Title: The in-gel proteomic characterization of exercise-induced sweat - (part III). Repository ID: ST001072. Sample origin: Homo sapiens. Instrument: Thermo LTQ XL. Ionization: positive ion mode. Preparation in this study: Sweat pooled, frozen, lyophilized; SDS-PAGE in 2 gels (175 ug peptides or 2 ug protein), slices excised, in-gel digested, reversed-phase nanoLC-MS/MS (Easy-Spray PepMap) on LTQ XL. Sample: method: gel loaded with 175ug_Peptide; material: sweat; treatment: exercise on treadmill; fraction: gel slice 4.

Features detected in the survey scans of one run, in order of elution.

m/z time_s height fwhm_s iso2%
496.846 331 5.9e2 12 -
362.025 331 4.6e2 8 -
416.860 332 5.6e2 11 -
490.786 332 3.6e2 17 -
385.847 334 7.4e2 9 -
376.858 334 3.9e2 16 -
446.864 337 5.0e2 17 -
534.971 339 6.3e2 30 -
369.123 347 9.9e2 104 -
434.871 347 9.0e2 15 -
388.893 353 9.7e2 12 -
353.872 353 5.5e2 23 -
431.086 355 1.2e3 12 -
455.861 355 7.9e2 35 -
414.847 358 1.1e3 33 -
394.302 360 9.0e2 31 -
372.892 360 8.8e2 18 -
432.858 360 5.2e2 49 -
420.864 361 1.4e3 39 -
372.880 362 8.1e2 48 -
402.982 362 5.5e2 10 -
682.892 369 5.2e2 58 -
446.864 371 6.5e2 7 -
351.877 372 7.3e2 43 -
388.893 372 6.4e2 39 -
432.803 372 5.3e2 29 -
412.851 372 4.7e2 21 -
365.106 374 4.2e2 23 -
416.861 389 6.6e2 38 -
441.298 389 5.8e2 22 -
549.022 394 5.2e2 44 -
376.858 394 4.5e2 24 -
370.837 395 5.3e2 24 -
418.869 395 5.1e2 20 -
372.860 397 9.7e2 79 -
402.982 397 6.5e2 196 -
371.883 397 5.7e2 24 -
377.900 397 5.1e2 8 -
504.108 401 5.3e2 21 -
383.808 401 4.8e2 28 -
364.122 403 1.3e3 11 -
452.882 405 1.0e3 10 -
354.886 405 6.9e2 12 -
403.814 405 6.1e2 8 -
353.802 406 5.6e2 7 -
358.068 406 5.1e2 46 -
388.795 408 5.8e2 11 -
399.006 412 7.0e2 96 -
476.003 412 5.6e2 29 -
367.993 418 8.9e2 18 -
403.964 418 6.5e2 27 -
373.081 419 1.0e3 25 -
371.102 419 4.9e2 29 -
366.140 422 1.5e3 34 -
384.151 433 1.0e3 31 -
851.266 433 6.1e2 14 -
391.285 433 6.0e2 27 -
365.106 434 4.6e3 19 -
552.191 434 2.4e3 16 -
527.159 434 1.8e3 21 -
437.127 434 1.1e3 13 -
422.128 434 1.1e3 27 -
376.123 434 9.8e2 16 -
569.170 434 5.9e2 19 -
390.138 436 4.9e3 22 -
404.117 436 2.4e3 25 -
363.091 436 1.2e3 19 -
689.212 436 1.0e3 27 -
376.900 436 8.6e2 19 -
371.317 436 7.2e2 19 -
362.107 436 5.8e2 13 -
366.176 439 5.5e3 17 -
393.298 439 4.2e3 28 -
480.170 439 3.6e3 17 -
437.213 439 3.4e3 27 -
413.267 439 3.3e3 40 -
508.250 439 2.1e3 17 -
1521.848 439 5.2e2 21 -
525.143 439 4.2e2 21 -
441.298 446 9.7e2 59 -
428.919 461 4.3e3 90 -
859.781 461 1.9e3 124 -
472.904 461 1.7e3 117 -
398.892 461 1.4e3 38 -
615.830 461 1.2e3 155 -
543.776 461 1.0e3 72 -
517.817 461 1.0e3 117 -
443.896 461 8.6e2 38 -
1004.705 461 7.4e2 117 -
562.898 461 7.4e2 90 -
533.855 461 7.3e2 117 -
521.794 461 6.5e2 72 -
557.810 461 6.3e2 56 -
621.805 461 6.3e2 47 -
405.953 461 6.1e2 72 -
354.891 461 5.4e2 124 -
581.891 470 2.8e3 124 -
590.868 470 2.7e3 124 -
573.842 470 2.1e3 80 -
627.823 470 2.1e3 124 -
